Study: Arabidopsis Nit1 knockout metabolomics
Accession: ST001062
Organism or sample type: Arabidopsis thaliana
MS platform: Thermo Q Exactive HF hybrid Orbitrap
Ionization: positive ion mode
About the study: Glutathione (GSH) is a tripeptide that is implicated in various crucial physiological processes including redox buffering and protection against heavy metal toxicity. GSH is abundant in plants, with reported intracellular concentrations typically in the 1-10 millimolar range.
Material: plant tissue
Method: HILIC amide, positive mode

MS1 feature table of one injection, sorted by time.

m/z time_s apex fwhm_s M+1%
492.148 443 1.1e6 3 21
221.031 444 3.5e6 8 -
234.020 444 2.6e6 5 -
380.077 444 2.3e6 3 21
219.014 444 1.9e6 8 -
284.090 444 1.6e6 5 -
379.083 444 1.6e6 3 -
237.064 444 1.0e6 2 -
397.074 444 3.8e6 3 20
405.116 444 1.9e6 4 14
363.069 444 1.8e6 3 -
219.017 444 1.7e6 8 -
465.119 444 1.5e6 2 13
222.028 444 1.4e6 8 23
175.119 444 1.3e6 5 -
332.134 444 1.3e6 9 19
253.059 445 7.8e6 3 9
118.086 445 5.7e6 6 -
237.085 445 2.4e6 3 -
319.079 445 1.8e6 3 -
215.102 445 1.4e6 3 -
234.028 445 1.2e6 5 -
427.122 445 1.2e6 4 23
162.076 445 6.5e6 1 -
242.043 445 9.6e5 5 -
100.076 445 5.2e6 1 -
305.121 445 4.4e6 3 13
146.064 446 5.4e6 12 -
131.129 446 2.3e6 8 4
350.086 446 2.2e6 3 -
134.081 446 2.1e6 2 -
553.180 446 2.0e6 3 26
359.085 446 1.8e6 3 11
235.023 446 1.3e6 5 -
353.171 446 1.0e6 3 10
198.097 446 5.6e6 12 9
74.097 446 4.0e6 4 -
145.050 446 3.8e6 12 8
244.079 446 2.6e6 7 -
200.032 446 2.2e6 2 -
291.167 446 1.5e6 9 -
124.087 447 3.8e6 3 9
130.050 447 2.8e6 4 -
249.037 447 1.9e6 7 -
184.058 447 1.7e6 3 -
214.075 447 8.4e6 2 6
134.081 447 3.8e6 4 7
236.057 447 3.8e6 2 -
201.171 447 3.5e6 2 8
274.012 447 3.5e6 2 -
72.045 447 2.8e6 3 -
383.116 447 2.7e6 6 12
356.157 447 2.4e6 2 -
85.029 447 2.4e6 12 -
127.039 447 2.3e6 9 -
289.986 447 1.7e6 3 -
337.090 447 1.1e6 2 -
100.076 449 5.4e6 4 -
349.090 449 4.0e6 3 12
217.051 450 6.0e6 3 -
339.048 450 4.1e6 3 18
147.090 450 2.4e6 2 -
323.074 450 2.3e6 3 10
527.984 450 2.1e6 2 -
199.181 450 1.8e6 2 -
394.201 450 1.6e6 3 -
409.111 450 9.6e5 2 -
100.076 450 5.2e6 1 -
553.180 450 4.6e6 2 26
537.206 450 2.7e6 3 -
512.010 450 2.2e6 2 14
286.150 450 2.1e6 4 14
314.145 450 2.0e6 4 13
237.087 450 2.0e6 2 -
277.122 450 1.6e6 2 14
332.134 450 1.3e6 4 18
188.128 450 1.2e6 4 -
310.129 450 1.1e6 3 -
128.082 450 9.7e5 2 -
490.028 451 4.9e6 3 14
240.127 451 3.1e6 3 8
127.039 451 2.0e6 3 -
163.060 451 1.4e6 12 -
219.134 451 1.4e6 3 -
196.064 451 1.3e6 3 -
204.087 451 1.3e6 3 -
515.224 451 1.2e6 2 -
245.150 451 1.2e6 2 -
96.081 451 1.1e6 3 -
452.072 451 8.0e6 3 14
353.171 451 6.2e6 3 18
246.134 451 3.2e6 2 -
158.081 451 3.1e6 2 -
142.069 451 2.8e6 3 7
410.071 451 2.4e6 3 16
98.060 451 2.0e6 1 -
474.054 451 1.8e6 3 18
315.134 451 1.6e6 2 -
497.129 451 1.4e6 3 17
394.097 451 1.4e6 3 22
139.039 451 1.1e6 4 -
97.089 451 1.0e6 3 -
176.092 451 9.7e5 2 -
378.140 451 2.6e6 2 19
102.055 451 2.4e6 2 -
120.066 451 2.0e6 3 -
203.139 451 1.8e6 3 -
192.051 451 1.0e6 3 -
280.176 452 8.0e6 3 12
299.056 452 6.2e6 2 8
88.076 452 5.9e6 8 -
510.182 452 1.2e6 3 -
307.079 452 8.2e6 2 11
160.079 452 7.3e6 5 7
182.081 452 7.1e6 2 10
383.095 452 6.0e6 2 15
349.090 452 5.5e6 2 11
146.165 452 3.1e6 2 -
333.116 452 3.0e6 2 15
249.037 452 2.7e6 2 -
391.127 452 2.6e6 2 -
203.223 452 2.1e6 4 -
527.180 452 2.0e6 2 19
565.135 452 1.4e6 2 -
133.110 452 1.2e6 2 -
215.150 452 1.2e6 2 -
89.107 452 1.1e6 2 -
375.153 453 1.8e6 2 19
220.064 453 1.5e6 3 -
184.058 453 1.0e6 2 -
291.105 453 6.7e6 3 12
250.015 453 6.5e6 2 -
70.065 453 3.6e6 1 -
236.132 453 3.3e6 2 10
321.037 453 2.3e6 2 -
258.114 453 2.3e6 2 -
87.044 453 2.5e6 2 -
497.994 454 2.3e6 7 19
154.095 454 1.4e6 2 -
162.050 455 7.3e6 2 5
256.023 455 8.6e6 3 6
226.952 455 8.3e6 2 -
64.016 455 6.4e6 3 1
362.070 455 6.0e6 2 14
550.007 455 4.2e6 2 16
158.964 455 2.6e6 2 -
184.040 455 1.8e6 2 -
200.975 455 1.6e6 3 -
324.010 455 1.4e6 2 -
617.995 455 1.3e6 2 -
242.985 455 1.3e6 3 -
348.055 455 1.1e6 2 -
268.962 455 1.0e6 2 -
296.010 455 9.6e5 2 -
221.003 455 5.6e6 4 6
178.993 455 4.6e6 5 -
87.044 455 4.5e6 2 -
225.035 455 2.4e6 5 -
195.024 455 1.6e6 4 -
271.040 455 1.2e6 5 -
484.015 456 6.0e6 5 16
177.156 456 5.0e6 2 5
236.072 456 4.5e6 5 -
274.090 456 2.1e6 4 7
64.016 456 6.4e6 4 2
319.100 456 5.5e6 8 10
138.053 456 5.3e6 5 -
468.004 456 2.7e6 5 21
180.074 456 1.4e6 3 -
366.066 456 1.1e6 5 -
86.060 457 6.0e6 3 -
154.168 457 2.6e6 4 -
182.079 457 1.4e6 2 -
218.028 457 1.3e6 5 -
342.176 457 2.4e6 6 13
192.030 457 1.9e6 4 -
456.086 457 1.9e6 6 -
331.100 457 1.8e6 5 -
329.138 457 1.4e6 3 -
178.036 458 6.6e6 7 8
162.058 458 6.2e6 7 -
344.084 458 2.9e6 5 -
240.050 458 2.2e6 7 11
182.031 458 2.1e6 5 -
240.084 458 1.8e6 4 -
118.032 458 1.6e6 5 -
457.077 458 1.6e6 6 -
130.032 458 1.4e6 5 -
85.028 458 1.3e6 6 -
130.086 458 7.5e6 5 6
286.140 458 2.9e6 4 16
114.037 458 2.1e6 6 -
69.034 458 1.2e6 5 -
424.040 458 1.1e6 3 -
423.110 458 1.0e6 2 -
199.021 458 9.9e5 3 -
414.104 458 8.0e6 3 13
132.048 458 6.9e6 5 -
315.122 458 5.9e6 3 10
347.132 458 5.9e6 4 17
243.048 458 5.2e6 3 12
375.153 458 4.9e6 3 21
213.037 458 4.0e6 4 -
445.092 458 3.4e6 3 16
275.067 458 2.8e6 3 -
210.037 458 2.6e6 3 -
462.033 458 2.4e6 6 22
276.003 458 2.4e6 5 -
211.069 458 2.3e6 3 -
257.063 458 2.3e6 3 -
205.068 458 1.7e6 5 -
128.071 458 1.5e6 14 -
693.071 458 1.5e6 3 43
446.022 458 1.4e6 6 -
217.051 458 1.2e6 5 -
330.116 458 1.2e6 3 -
316.083 458 1.1e6 3 22
409.170 458 1.1e6 2 -
324.094 458 9.9e5 3 -
553.119 458 9.8e5 2 -
160.097 459 8.7e6 6 -
316.161 459 4.3e6 5 12
170.048 459 2.9e6 5 -
168.045 459 2.5e6 7 -
347.095 459 2.0e6 5 -
129.037 459 1.3e6 40 -
368.078 459 1.2e6 3 -
238.092 459 1.1e6 3 -
470.185 459 1.0e6 3 -
332.134 459 9.9e5 2 -
297.106 459 9.7e5 3 -
86.060 459 8.3e6 3 -
180.087 459 5.3e6 5 8
145.050 459 2.3e6 5 -
163.060 459 1.3e6 7 -
383.116 460 5.5e6 3 -
101.060 460 1.4e6 5 -
299.134 460 1.3e6 5 -
80.279 460 1.0e6 3 -
250.015 460 6.9e6 3 -
244.079 460 3.3e6 3 -
229.032 460 2.3e6 2 -
80.277 460 1.8e6 3 -
257.117 460 1.5e6 4 -
225.076 460 1.2e6 3 -
218.046 460 1.1e6 3 -
189.123 460 1.0e6 5 -
213.085 460 9.7e5 2 -
175.140 460 4.9e6 2 -
219.027 460 3.5e6 2 -
444.115 460 2.2e6 4 -
66.116 460 1.7e6 2 -
177.087 460 9.6e5 3 -
100.076 461 6.7e6 10 -
154.156 461 2.8e6 2 -
225.085 461 2.7e6 2 -
512.207 461 2.3e6 3 -
278.064 461 2.1e6 2 -
209.019 461 1.5e6 3 -
68.130 461 1.4e6 2 -
177.123 461 1.4e6 2 -
259.140 461 1.2e6 3 -
488.141 461 9.8e5 4 -
113.000 461 2.4e6 3 -
134.081 461 2.0e6 2 -
119.090 461 1.7e6 3 -
124.039 462 8.5e6 1 9
187.037 462 4.9e6 3 -
74.097 462 4.5e6 7 -
161.038 462 1.7e6 2 -
191.103 462 1.1e6 3 -
344.192 462 1.1e6 2 -
118.086 462 8.7e6 11 -
491.164 462 8.6e6 2 20
272.134 462 5.8e6 2 10
300.166 462 5.4e6 2 11
302.135 462 4.0e6 3 12
255.108 462 3.7e6 2 9
430.174 462 3.0e6 2 -
507.138 462 2.5e6 2 21
434.112 462 2.0e6 2 21
218.102 462 1.8e6 6 -
190.108 462 1.8e6 5 -
285.040 462 1.8e6 2 -
143.082 462 1.6e6 3 -
315.099 462 1.5e6 2 -
531.190 462 1.4e6 2 -
263.056 462 1.3e6 4 -
159.077 462 1.2e6 4 -
335.160 462 9.6e5 1 -
261.116 462 4.2e6 2 12
175.108 462 4.1e6 2 -
217.089 462 2.9e6 2 -
352.223 462 2.6e6 3 22
305.142 462 2.3e6 2 -
210.097 462 1.8e6 3 -
391.124 462 1.5e6 2 -
193.071 462 1.4e6 3 -
255.145 462 1.3e6 3 -
97.029 462 1.1e6 3 -
249.037 463 8.6e6 3 7
228.171 463 3.1e6 2 11
279.048 463 1.2e6 2 -
178.107 463 1.0e6 3 -
213.124 463 4.3e6 5 11
154.098 463 3.4e6 2 6
147.067 463 3.0e6 50 -
219.134 463 2.7e6 3 13
118.065 463 1.8e6 5 -
349.111 463 1.7e6 3 -
131.129 463 1.6e6 8 -
240.207 463 1.5e6 3 -
268.122 463 1.5e6 3 -
388.182 463 1.3e6 3 27
261.145 463 1.0e6 3 -
163.090 463 1.0e6 38 -
333.116 464 7.0e6 2 14
146.081 464 6.0e6 3 6
206.103 464 4.4e6 3 7
349.090 464 4.0e6 2 11
194.103 464 3.8e6 6 -
328.160 464 3.5e6 4 15
286.033 464 2.2e6 2 10
270.059 464 2.2e6 2 -
341.085 464 1.4e6 3 -
178.050 464 1.1e6 3 -
144.066 464 1.1e6 5 -
254.206 464 1.1e6 2 -
208.064 464 1.1e6 3 -
252.108 464 1.7e6 5 14
141.066 464 2.3e6 2 -
205.082 465 2.6e6 3 -
227.064 465 2.6e6 2 -
118.065 465 1.8e6 5 -
505.227 465 1.1e6 2 29
205.119 465 6.9e6 2 8
98.060 465 5.0e6 3 6
243.038 465 2.1e6 2 -
164.092 465 1.5e6 5 -
444.223 465 1.3e6 3 25
292.202 465 1.2e6 3 -
188.092 465 9.8e5 4 -
363.167 466 3.2e6 2 18
190.144 466 2.6e6 8 12
352.148 466 7.0e6 3 13
132.066 466 1.5e6 2 -
240.171 467 7.1e6 3 12
224.077 467 5.6e6 3 5
74.097 467 4.0e6 2 -
234.043 467 1.5e6 2 -
310.078 467 1.5e6 3 12
554.128 467 1.4e6 2 25
279.084 467 1.2e6 4 15
538.154 467 9.6e5 2 -
162.113 467 3.5e6 3 7
365.086 467 1.5e6 5 -
400.147 467 1.4e6 3 17
238.129 467 1.1e6 5 -
241.080 467 9.8e5 2 -
231.171 468 4.7e6 2 12
214.012 468 2.4e6 2 -
198.038 468 2.3e6 2 -
114.055 468 2.2e6 3 -
81.045 468 1.7e6 3 -
272.124 468 1.6e6 3 17
191.121 468 1.1e6 17 -
275.124 468 9.9e5 3 -
176.056 468 3.2e6 2 7
287.038 468 1.5e6 2 -
351.106 468 1.3e6 2 -
143.082 468 1.1e6 3 -
220.118 468 5.9e6 2 9
445.157 468 4.9e6 3 22
294.101 468 2.1e6 3 13
335.132 468 1.9e6 2 -
187.108 469 2.9e6 3 -
449.106 469 1.7e6 4 17
207.080 469 1.2e6 3 -
254.070 469 1.0e6 2 -
129.066 469 1.5e6 3 -
433.132 469 1.3e6 5 18
149.092 469 1.1e6 3 -
428.177 470 3.7e6 3 17
323.164 470 1.6e6 3 14
67.523 470 1.4e6 3 -
137.081 470 1.1e6 5 -
344.192 470 1.1e6 5 -
295.140 470 4.1e6 4 14
352.223 470 2.2e6 6 -
243.182 470 1.3e6 3 -
235.111 470 1.2e6 3 -
261.108 471 5.1e6 4 12
561.288 471 1.8e6 3 25
516.230 471 5.2e6 3 26
64.019 471 1.3e6 3 -
86.060 472 2.0e6 4 -
169.097 472 4.0e6 6 10
175.108 472 1.9e6 4 21
538.212 472 1.7e6 3 26
247.093 472 1.7e6 2 23
